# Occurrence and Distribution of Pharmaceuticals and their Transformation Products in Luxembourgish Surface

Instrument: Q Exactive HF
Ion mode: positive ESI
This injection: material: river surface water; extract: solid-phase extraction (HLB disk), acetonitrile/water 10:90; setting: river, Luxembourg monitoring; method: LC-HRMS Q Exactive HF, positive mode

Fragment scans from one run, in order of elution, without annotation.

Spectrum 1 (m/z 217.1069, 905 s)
```
#1 217.105=100
#2 155.070=36
#3 173.081=28
#4 111.044=13
#5 129.055=5
#6 89.060=5
#7 199.097=4
#8 101.060=3
#9 80.948=2
#10 83.049=2
```

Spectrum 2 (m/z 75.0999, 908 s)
```
#1 75.100=100
#2 58.029=12
#3 57.053=4
#4 58.073=1
#5 57.034=1
#6 57.070=1
```

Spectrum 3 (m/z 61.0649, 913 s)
```
#1 61.065=100
#2 61.040=53
#3 61.048=32
#4 61.084=30
#5 61.011=1
```

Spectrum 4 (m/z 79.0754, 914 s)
```
#1 63.998=100
#2 61.011=36
#3 62.019=9
#4 62.990=3
```

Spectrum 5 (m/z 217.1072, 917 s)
```
#1 217.105=100
#2 155.070=32
#3 173.081=20
#4 111.044=12
#5 129.055=5
#6 89.060=3
#7 199.096=3
#8 101.060=3
#9 172.087=2
#10 80.948=2
```

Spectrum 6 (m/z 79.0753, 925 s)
```
#1 63.998=100
#2 61.011=35
#3 62.019=7
#4 62.990=4
```

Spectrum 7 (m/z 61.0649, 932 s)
```
#1 61.065=100
#2 61.040=51
#3 61.048=28
#4 61.084=28
#5 61.011=1
```

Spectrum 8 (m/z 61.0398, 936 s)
```
#1 61.065=100
#2 61.040=45
#3 61.048=25
#4 61.084=23
```

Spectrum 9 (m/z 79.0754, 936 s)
```
#1 63.998=100
#2 61.011=36
#3 62.019=7
```

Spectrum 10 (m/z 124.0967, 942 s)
```
#1 106.075=100
#2 56.050=74
#3 109.967=72
#4 96.081=58
#5 59.930=55
#6 79.054=43
#7 64.908=39
```

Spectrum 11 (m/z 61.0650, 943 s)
```
#1 61.065=100
#2 61.040=46
#3 61.048=23
#4 61.084=22
#5 61.011=1
```

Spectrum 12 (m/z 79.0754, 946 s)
```
#1 63.998=100
#2 61.011=36
#3 62.019=8
```

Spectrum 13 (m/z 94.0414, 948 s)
```
#1 94.041=100
#2 66.047=16
#3 53.039=3
#4 65.039=2
#5 88.114=1
```

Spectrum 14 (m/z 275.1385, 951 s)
```
#1 258.112=100
#2 138.055=44
#3 138.091=26
#4 230.118=22
#5 257.153=21
#6 229.134=20
#7 215.143=16
#8 229.158=16
#9 136.076=13
#10 257.129=13
```

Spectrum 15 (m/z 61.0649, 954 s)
```
#1 61.065=100
#2 61.040=37
#3 61.048=19
#4 61.084=18
```

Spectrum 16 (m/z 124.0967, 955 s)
```
#1 106.075=100
#2 81.070=73
#3 59.931=71
#4 93.962=61
#5 104.070=59
#6 83.061=51
```

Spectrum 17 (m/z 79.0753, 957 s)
```
#1 63.998=100
#2 61.011=33
#3 62.019=7
#4 62.990=3
```

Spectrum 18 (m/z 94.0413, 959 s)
```
#1 94.041=100
#2 66.046=15
#3 65.039=2
#4 53.039=1
#5 55.018=1
```

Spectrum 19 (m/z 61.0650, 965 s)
```
#1 61.065=100
#2 61.040=42
#3 61.084=20
#4 61.048=18
#5 61.011=1
```

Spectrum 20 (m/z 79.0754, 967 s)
```
#1 63.998=100
#2 61.011=34
#3 62.019=7
#4 62.990=3
```

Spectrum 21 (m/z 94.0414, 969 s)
```
#1 94.041=100
#2 66.047=13
#3 53.039=3
#4 92.057=2
#5 65.039=2
```

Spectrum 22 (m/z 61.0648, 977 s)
```
#1 61.065=100
#2 61.040=36
#3 61.084=17
#4 61.048=13
#5 61.011=1
```

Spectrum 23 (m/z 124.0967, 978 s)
```
#1 109.967=100
#2 106.075=99
#3 56.050=88
#4 59.930=80
#5 83.061=75
#6 104.071=67
#7 65.043=45
```

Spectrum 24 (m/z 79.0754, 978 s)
```
#1 63.998=100
#2 61.011=34
#3 62.019=8
```

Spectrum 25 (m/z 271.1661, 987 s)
```
#1 271.167=100
#2 167.034=50
#3 253.158=4
#4 229.158=3
#5 131.049=3
#6 225.163=3
#7 145.101=3
#8 229.122=3
#9 183.117=3
#10 253.195=3
```

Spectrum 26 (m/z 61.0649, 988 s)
```
#1 61.065=100
#2 61.040=30
#3 61.084=14
```

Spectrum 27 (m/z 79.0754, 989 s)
```
#1 63.998=100
#2 61.011=35
#3 62.019=8
#4 62.990=3
```

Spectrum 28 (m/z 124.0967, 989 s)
```
#1 106.075=100
#2 56.050=84
#3 59.930=66
#4 109.967=66
#5 104.070=64
#6 96.044=58
#7 82.985=41
#8 73.022=38
#9 52.934=37
#10 67.044=34
```

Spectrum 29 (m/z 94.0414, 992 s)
```
#1 94.041=100
#2 66.047=18
#3 53.039=3
#4 65.039=2
#5 92.058=2
```

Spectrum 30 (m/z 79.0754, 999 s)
```
#1 63.998=100
#2 61.011=35
#3 62.019=8
#4 62.990=3
```

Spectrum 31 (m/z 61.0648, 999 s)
```
#1 61.065=100
#2 61.040=27
#3 61.084=15
```

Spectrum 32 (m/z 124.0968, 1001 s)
```
#1 59.930=100
#2 109.967=94
#3 106.075=66
#4 115.896=38
#5 56.050=37
#6 52.082=37
#7 76.993=37
#8 107.085=33
```

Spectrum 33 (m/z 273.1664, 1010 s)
```
#1 273.167=100
#2 255.138=41
#3 227.143=3
#4 255.174=2
#5 215.143=2
#6 153.018=1
#7 227.180=1
```

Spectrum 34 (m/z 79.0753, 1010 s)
```
#1 63.998=100
#2 61.011=35
#3 62.019=8
#4 62.990=3
```

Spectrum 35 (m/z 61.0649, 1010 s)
```
#1 61.065=100
#2 61.040=35
#3 61.084=17
#4 61.011=1
```

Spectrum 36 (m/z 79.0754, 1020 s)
```
#1 63.998=100
#2 61.011=33
#3 62.019=8
#4 62.990=4
```

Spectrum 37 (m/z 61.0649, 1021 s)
```
#1 61.065=100
#2 61.040=30
#3 61.084=13
```

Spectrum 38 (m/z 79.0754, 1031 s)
```
#1 63.998=100
#2 61.011=34
#3 62.019=7
#4 62.990=4
```

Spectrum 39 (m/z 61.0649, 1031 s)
```
#1 61.065=100
#2 61.040=29
#3 61.084=15
```

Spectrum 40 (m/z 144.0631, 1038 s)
```
#1 144.063=100
#2 102.128=9
#3 84.044=6
#4 114.055=3
#5 88.075=3
#6 112.076=2
#7 60.081=2
```

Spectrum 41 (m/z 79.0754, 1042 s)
```
#1 63.998=100
#2 61.011=34
#3 62.019=9
#4 62.990=3
```

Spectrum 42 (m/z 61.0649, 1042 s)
```
#1 61.065=100
#2 61.040=26
#3 61.084=13
```

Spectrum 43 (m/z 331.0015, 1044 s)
```
#1 98.984=100
#2 176.989=10
#3 203.107=7
#4 174.992=5
#5 313.180=3
```

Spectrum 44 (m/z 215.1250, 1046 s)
```
#1 215.125=100
#2 74.096=2
#3 197.133=2
#4 200.103=2
#5 173.096=1
#6 169.101=1
#7 159.117=1
#8 145.101=1
#9 187.148=1
#10 173.132=1
```

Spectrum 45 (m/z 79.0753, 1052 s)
```
#1 63.998=100
#2 61.011=35
#3 62.019=8
```

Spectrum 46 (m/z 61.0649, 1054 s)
```
#1 61.065=100
#2 61.040=26
#3 61.084=14
```

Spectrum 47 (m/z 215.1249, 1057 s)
```
#1 215.125=100
#2 145.101=2
#3 74.096=2
#4 197.133=2
#5 187.148=2
#6 159.117=1
#7 173.096=1
#8 131.086=1
#9 157.101=1
#10 173.132=1
```

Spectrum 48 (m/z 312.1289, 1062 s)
```
#1 238.115=100
#2 142.939=78
#3 210.121=76
#4 312.129=35
#5 209.117=33
#6 237.112=29
#7 57.070=11
#8 256.126=11
#9 143.938=4
#10 255.122=3
```

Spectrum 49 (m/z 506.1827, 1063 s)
```
#1 218.046=100
#2 240.028=69
#3 311.126=10
#4 142.938=3
```

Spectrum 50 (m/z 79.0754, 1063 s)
```
#1 63.998=100
#2 61.011=36
#3 62.019=8
#4 62.990=4
```

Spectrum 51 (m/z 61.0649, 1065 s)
```
#1 61.065=100
#2 61.040=26
#3 61.084=15
```

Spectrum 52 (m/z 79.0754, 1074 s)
```
#1 63.998=100
#2 61.011=35
#3 62.019=9
#4 62.990=4
```

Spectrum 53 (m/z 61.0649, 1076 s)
```
#1 61.065=100
#2 61.040=25
#3 61.084=14
```

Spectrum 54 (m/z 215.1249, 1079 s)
```
#1 215.125=100
#2 159.117=2
#3 187.148=2
#4 74.096=2
#5 145.101=1
#6 197.133=1
#7 173.097=1
#8 173.132=1
#9 119.086=1
#10 157.101=1
```

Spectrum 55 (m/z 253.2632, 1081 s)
```
#1 253.264=100
#2 197.117=33
#3 141.055=14
#4 57.070=5
#5 179.107=5
#6 98.984=2
#7 235.169=2
#8 221.117=2
#9 211.148=1
#10 209.099=1
```

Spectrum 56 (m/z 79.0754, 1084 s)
```
#1 63.998=100
#2 61.011=35
#3 62.019=9
#4 62.990=4
```

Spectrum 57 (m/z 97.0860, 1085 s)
```
#1 56.050=100
#2 69.045=95
#3 69.034=53
#4 69.070=52
#5 55.054=45
#6 67.054=40
#7 56.040=38
```

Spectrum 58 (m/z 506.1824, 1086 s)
```
#1 218.046=100
#2 240.027=75
#3 311.126=13
```

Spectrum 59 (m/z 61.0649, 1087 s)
```
#1 61.065=100
#2 61.040=20
#3 61.084=13
```

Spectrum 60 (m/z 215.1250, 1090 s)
```
#1 215.125=100
#2 187.148=2
#3 173.096=2
#4 102.001=2
#5 197.133=1
#6 159.117=1
#7 201.024=1
#8 74.096=1
#9 145.101=1
#10 169.101=1
```

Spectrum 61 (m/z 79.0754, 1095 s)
```
#1 63.998=100
#2 61.011=36
#3 62.019=7
```

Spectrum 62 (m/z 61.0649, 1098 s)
```
#1 61.065=100
#2 61.040=17
#3 61.084=14
```

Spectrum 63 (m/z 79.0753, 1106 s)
```
#1 63.998=100
#2 61.011=37
#3 62.019=8
#4 62.990=4
```

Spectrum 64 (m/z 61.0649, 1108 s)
```
#1 61.065=100
#2 61.040=20
#3 61.084=13
```

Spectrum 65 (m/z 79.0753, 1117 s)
```
#1 63.998=100
#2 61.011=37
#3 62.019=7
#4 62.990=4
```

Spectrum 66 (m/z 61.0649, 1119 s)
```
#1 61.065=100
#2 61.040=19
#3 61.084=14
```

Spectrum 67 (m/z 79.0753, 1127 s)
```
#1 63.998=100
#2 61.011=37
#3 62.019=7
#4 62.990=5
```

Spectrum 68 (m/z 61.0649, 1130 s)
```
#1 61.065=100
#2 61.040=15
#3 61.084=15
```

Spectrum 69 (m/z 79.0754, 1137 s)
```
#1 63.998=100
#2 61.011=32
#3 62.019=8
```

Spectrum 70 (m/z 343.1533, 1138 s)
```
#1 240.232=100
#2 163.075=39
#3 142.939=21
#4 105.034=19
#5 311.126=16
#6 325.215=5
```

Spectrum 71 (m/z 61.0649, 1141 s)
```
#1 61.065=100
#2 61.040=14
#3 61.084=14
```

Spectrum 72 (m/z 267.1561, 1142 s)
```
#1 98.984=100
#2 267.157=19
#3 167.086=14
```

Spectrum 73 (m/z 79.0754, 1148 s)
```
#1 63.998=100
#2 61.011=36
#3 62.019=9
#4 62.990=3
```

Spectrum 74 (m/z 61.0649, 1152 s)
```
#1 61.065=100
#2 61.040=16
#3 61.084=14
```

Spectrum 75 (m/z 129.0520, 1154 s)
```
#1 86.097=100
#2 112.076=89
#3 101.060=71
#4 59.049=56
#5 129.052=53
#6 69.070=47
#7 94.115=40
```

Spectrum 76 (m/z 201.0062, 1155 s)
```
#1 159.117=100
#2 145.101=99
#3 154.965=86
#4 108.959=76
#5 173.132=67
#6 131.086=56
#7 168.955=42
#8 80.928=37
#9 183.117=33
#10 159.081=32
```

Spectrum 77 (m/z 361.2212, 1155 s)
```
#1 129.018=100
#2 185.081=44
#3 305.164=31
#4 157.013=7
#5 343.224=4
```

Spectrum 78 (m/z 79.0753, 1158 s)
```
#1 63.998=100
#2 61.011=39
#3 62.019=8
#4 62.990=4
```

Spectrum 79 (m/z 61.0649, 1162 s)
```
#1 61.065=100
#2 61.084=16
#3 61.040=15
```

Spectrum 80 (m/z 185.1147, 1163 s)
```
#1 185.115=100
#2 157.101=8
#3 143.086=8
#4 139.042=6
#5 129.070=5
#6 167.107=5
#7 115.148=4
#8 121.101=4
#9 71.066=4
```

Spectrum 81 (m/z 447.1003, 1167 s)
```
#1 311.126=100
#2 142.939=17
#3 90.977=7
```

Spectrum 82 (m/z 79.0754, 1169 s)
```
#1 63.998=100
#2 61.011=35
#3 62.019=9
```

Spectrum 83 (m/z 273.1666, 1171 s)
```
#1 273.167=100
#2 255.174=11
#3 227.179=5
#4 90.977=1
#5 213.164=1
```

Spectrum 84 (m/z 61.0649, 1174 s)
```
#1 61.065=100
#2 61.084=19
#3 61.040=15
```

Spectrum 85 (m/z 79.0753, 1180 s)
```
#1 63.998=100
#2 61.011=32
#3 62.019=8
```

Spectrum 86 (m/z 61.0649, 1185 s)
```
#1 61.065=100
#2 61.084=20
#3 61.040=14
```

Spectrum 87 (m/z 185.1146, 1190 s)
```
#1 185.115=100
#2 139.042=8
#3 71.086=8
#4 143.086=8
#5 114.961=4
#6 92.129=4
#7 100.068=4
```

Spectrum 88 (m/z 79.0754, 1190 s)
```
#1 63.998=100
#2 61.011=34
#3 62.019=7
#4 62.990=4
```

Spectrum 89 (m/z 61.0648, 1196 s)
```
#1 61.065=100
#2 61.084=21
#3 61.040=13
```

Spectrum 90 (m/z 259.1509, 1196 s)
```
#1 259.151=100
#2 215.040=29
#3 245.051=17
#4 201.025=3
#5 129.018=1
#6 211.107=1
#7 231.035=1
#8 229.119=1
#9 231.251=1
#10 122.983=1
```

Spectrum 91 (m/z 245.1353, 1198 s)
```
#1 245.136=100
#2 201.024=17
#3 231.035=15
#4 215.040=5
#5 187.009=2
#6 217.020=1
#7 115.039=1
#8 213.109=1
#9 184.889=1
#10 175.148=1
```

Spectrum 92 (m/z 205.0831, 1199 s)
```
#1 205.084=100
#2 116.107=15
#3 149.023=13
#4 135.117=9
#5 149.132=7
#6 90.977=7
#7 107.086=7
#8 123.117=6
#9 95.086=6
#10 85.949=5
```

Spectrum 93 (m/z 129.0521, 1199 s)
```
#1 129.052=100
#2 86.096=60
#3 69.070=56
#4 74.097=46
#5 112.076=45
#6 80.083=38
```

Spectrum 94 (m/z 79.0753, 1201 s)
```
#1 63.998=100
#2 61.011=35
#3 62.019=7
```

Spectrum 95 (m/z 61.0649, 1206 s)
```
#1 61.065=100
#2 61.084=25
#3 61.040=15
```

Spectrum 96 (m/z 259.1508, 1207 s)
```
#1 259.151=100
#2 215.040=27
#3 245.051=17
#4 208.043=2
#5 201.025=2
#6 231.035=2
#7 185.030=1
#8 129.018=1
#9 211.108=1
```

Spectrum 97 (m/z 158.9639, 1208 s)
```
#1 90.977=100
#2 131.118=23
#3 131.086=4
```

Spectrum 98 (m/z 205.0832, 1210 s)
```
#1 205.084=100
#2 116.107=19
#3 149.023=15
#4 71.060=10
#5 135.117=9
#6 159.117=7
#7 123.117=6
#8 121.101=6
#9 152.967=6
#10 101.100=6
```

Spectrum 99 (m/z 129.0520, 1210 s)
```
#1 129.052=100
#2 101.060=94
#3 86.097=86
#4 69.070=74
#5 74.096=74
#6 82.928=72
```

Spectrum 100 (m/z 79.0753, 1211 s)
```
#1 63.998=100
#2 61.011=37
#3 62.019=8
```

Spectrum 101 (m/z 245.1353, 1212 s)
```
#1 245.136=100
#2 201.025=19
#3 231.035=14
#4 215.040=5
#5 217.019=2
#6 115.039=1
#7 187.009=1
#8 215.102=1
#9 213.109=1
```

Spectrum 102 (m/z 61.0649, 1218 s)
```
#1 61.065=100
#2 61.084=30
#3 61.040=15
```

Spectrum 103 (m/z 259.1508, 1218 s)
```
#1 259.151=100
#2 215.040=37
#3 245.050=24
#4 201.024=4
#5 231.034=2
#6 185.030=2
#7 229.117=1
#8 122.983=1
```

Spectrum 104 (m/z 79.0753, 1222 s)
```
#1 63.998=100
#2 61.011=36
#3 62.019=8
#4 62.990=3
```

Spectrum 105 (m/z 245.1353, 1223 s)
```
#1 245.136=100
#2 201.025=21
#3 231.035=18
#4 215.040=7
#5 187.009=2
#6 217.019=2
#7 115.039=1
#8 213.109=1
#9 171.014=1
#10 217.061=1
```

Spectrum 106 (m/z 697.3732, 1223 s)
```
#1 697.374=100
#2 419.186=36
#3 357.146=11
#4 393.170=3
#5 240.028=3
#6 425.134=2
#7 219.174=2
#8 158.964=2
#9 90.977=2
#10 226.952=2
```

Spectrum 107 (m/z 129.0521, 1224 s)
```
#1 129.052=100
#2 86.096=89
#3 74.096=76
#4 112.076=73
#5 106.951=59
#6 60.089=51
#7 71.067=47
```

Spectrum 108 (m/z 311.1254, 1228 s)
```
#1 142.939=100
#2 311.126=51
#3 89.060=3
```

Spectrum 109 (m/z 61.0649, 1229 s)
```
#1 61.065=100
#2 61.084=30
#3 61.040=11
```

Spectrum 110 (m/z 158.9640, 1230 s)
```
#1 90.977=100
#2 131.118=25
```

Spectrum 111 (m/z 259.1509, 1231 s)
```
#1 259.151=100
#2 215.040=36
#3 245.051=22
#4 201.024=3
#5 185.030=3
#6 231.035=2
#7 122.983=1
```

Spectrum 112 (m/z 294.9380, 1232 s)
```
#1 90.977=100
#2 158.964=41
#3 259.135=6
#4 166.933=6
#5 123.117=6
#6 71.028=6
#7 220.963=6
#8 178.829=6
#9 71.093=6
#10 89.027=5
```

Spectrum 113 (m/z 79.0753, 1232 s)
```
#1 63.998=100
#2 61.011=36
#3 62.019=7
#4 62.990=3
```

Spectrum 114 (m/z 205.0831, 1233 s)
```
#1 205.084=100
#2 116.107=17
#3 149.023=9
#4 71.060=9
#5 135.117=6
#6 138.971=6
#7 82.960=6
#8 108.129=6
#9 95.050=6
#10 77.942=6
```

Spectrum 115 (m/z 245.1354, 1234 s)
```
#1 245.136=100
#2 201.025=18
#3 231.035=15
#4 215.040=7
#5 187.009=1
#6 217.019=1
#7 115.039=1
#8 213.110=1
#9 215.102=1
```

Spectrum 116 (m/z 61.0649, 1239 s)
```
#1 61.065=100
#2 61.084=29
#3 61.040=14
```

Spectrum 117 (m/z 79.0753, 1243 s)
```
#1 63.998=100
#2 61.011=36
#3 62.019=9
```

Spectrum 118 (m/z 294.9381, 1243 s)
```
#1 90.977=100
#2 158.964=34
#3 73.995=7
#4 259.287=6
#5 183.928=6
#6 70.099=6
```
